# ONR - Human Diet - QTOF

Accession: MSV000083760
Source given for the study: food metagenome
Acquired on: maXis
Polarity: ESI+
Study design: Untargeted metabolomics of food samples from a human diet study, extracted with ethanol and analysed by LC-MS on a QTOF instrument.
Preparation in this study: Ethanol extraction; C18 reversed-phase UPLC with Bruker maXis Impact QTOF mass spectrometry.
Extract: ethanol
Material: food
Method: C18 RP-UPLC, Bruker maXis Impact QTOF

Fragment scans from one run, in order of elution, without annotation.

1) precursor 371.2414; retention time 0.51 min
# dominant
195.113; 254.161
# major
118.086
# minor
196.116; 255.164; 276.998
# trace
119.089; 127.038; 167.119; 174.969; 186.967; 194.129; 234.991; 237.135

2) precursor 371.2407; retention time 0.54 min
# dominant
195.113; 254.161
# major
118.086
# minor
167.121; 194.129; 196.116; 198.967; 237.133; 255.163; 277.002
# trace
124.040; 174.973; 186.969; 198.076

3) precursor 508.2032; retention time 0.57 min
# dominant
120.081; 166.086
# minor
121.083; 131.049; 167.089
# trace
103.053; 149.060; 261.027

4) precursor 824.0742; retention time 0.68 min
# dominant
203.054; 644.010
# major
365.107
# minor
479.050; 622.027; 645.013
# trace
204.055; 205.057; 485.072

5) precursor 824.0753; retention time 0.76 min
# dominant
203.052
# major
365.104; 644.011
# minor
204.053; 207.022; 366.106; 622.032; 645.021; 677.984
# trace
132.101; 480.057; 623.034

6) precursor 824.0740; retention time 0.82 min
# dominant
203.052; 644.009
# minor
204.056; 365.108; 622.025; 645.017; 677.993
# trace
135.006; 201.084; 623.040

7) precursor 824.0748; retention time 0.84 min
# dominant
203.053
# major
365.106; 644.010
# minor
135.003; 204.059; 207.025; 479.038; 622.028; 623.038
# trace
645.008

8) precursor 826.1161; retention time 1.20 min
# dominant
622.030
# major
188.070; 203.053
# minor
189.072; 205.097; 623.030; 644.008
# trace
146.061; 203.138; 206.098; 249.062; 250.062; 540.003; 624.045

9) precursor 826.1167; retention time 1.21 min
# dominant
622.028
# major
188.070; 203.052
# minor
205.098; 623.028; 644.009
# trace
135.002; 146.058; 189.073; 204.057; 206.100; 249.062; 624.033; 645.016

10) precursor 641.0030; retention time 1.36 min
# dominant
602.018
# major
622.031

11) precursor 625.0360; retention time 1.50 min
# dominant
622.029
# minor
540.006; 623.031
# trace
393.970; 455.987; 475.994; 477.989; 558.017

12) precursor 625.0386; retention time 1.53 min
# dominant
622.029
# minor
540.006; 623.032
# trace
393.971; 455.988; 475.994; 477.990; 558.017

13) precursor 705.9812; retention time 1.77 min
# dominant
644.010
# major
602.020; 705.982
# minor
603.027; 622.027; 645.014

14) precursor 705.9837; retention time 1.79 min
# dominant
644.014
# major
705.984
# minor
551.935; 602.029; 645.017

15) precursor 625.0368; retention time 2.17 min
# dominant
622.029
# minor
540.006; 623.031
# trace
393.972; 475.994; 477.989; 558.017

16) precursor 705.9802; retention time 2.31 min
# dominant
644.009
# minor
602.024; 622.025; 645.016; 705.980
# trace
686.002

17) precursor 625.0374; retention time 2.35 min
# dominant
622.029
# minor
540.006; 623.031
# trace
393.971; 455.988; 475.994; 477.990; 558.017

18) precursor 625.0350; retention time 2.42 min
# dominant
622.029
# minor
540.006; 623.032
# trace
393.971; 475.994; 477.990; 558.017

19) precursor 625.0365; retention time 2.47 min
# dominant
622.029
# minor
540.006; 623.031
# trace
393.971; 455.988; 475.994; 477.990; 558.017

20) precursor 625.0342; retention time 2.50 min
# dominant
622.029
# minor
540.006; 623.032
# trace
393.971; 455.988; 475.995; 477.989; 558.016

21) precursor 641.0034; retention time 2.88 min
# dominant
602.022
# major
582.018; 603.024; 622.023

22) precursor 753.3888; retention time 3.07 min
# dominant
753.388
# minor
175.119; 183.149; 368.233; 369.141
# trace
101.071; 135.003; 211.146; 271.174; 343.238; 369.230; 385.259; 467.197; 513.313

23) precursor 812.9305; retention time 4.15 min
# dominant
244.093; 284.125; 683.370
# major
228.135; 327.203; 358.135; 397.207; 456.242; 471.221; 553.265; 570.284; 625.313; 638.351; 642.344

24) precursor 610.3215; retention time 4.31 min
# dominant
217.134
# major
129.102; 227.103; 245.129; 326.172; 403.209
# minor
70.066; 120.082; 171.111; 186.125; 218.137; 333.187; 480.247; 525.269

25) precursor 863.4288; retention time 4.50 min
# dominant
548.273; 863.430
# major
169.096; 227.103; 326.172; 641.329
# minor
141.104; 316.166; 327.177; 355.041; 473.242; 542.263; 549.273; 642.324

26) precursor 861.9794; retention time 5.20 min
# dominant
861.980
# minor
169.135
# trace
70.066; 183.150; 338.140; 409.208; 437.200; 473.274; 741.945; 742.443; 743.449; 812.448; 812.946; 813.441

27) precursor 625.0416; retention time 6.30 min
# dominant
622.029
# minor
540.006; 623.032
# trace
393.971; 455.988; 475.994; 477.990; 558.017

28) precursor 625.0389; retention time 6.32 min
# dominant
622.029
# minor
540.006; 623.032
# trace
393.970; 455.987; 475.995; 477.990; 558.018

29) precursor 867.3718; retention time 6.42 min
# dominant
453.167
# major
454.172
# minor
249.183; 455.166
# trace
135.002; 437.191

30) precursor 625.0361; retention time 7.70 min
# dominant
622.029
# minor
540.006; 623.031
# trace
393.971; 455.988; 475.993; 477.989; 558.017
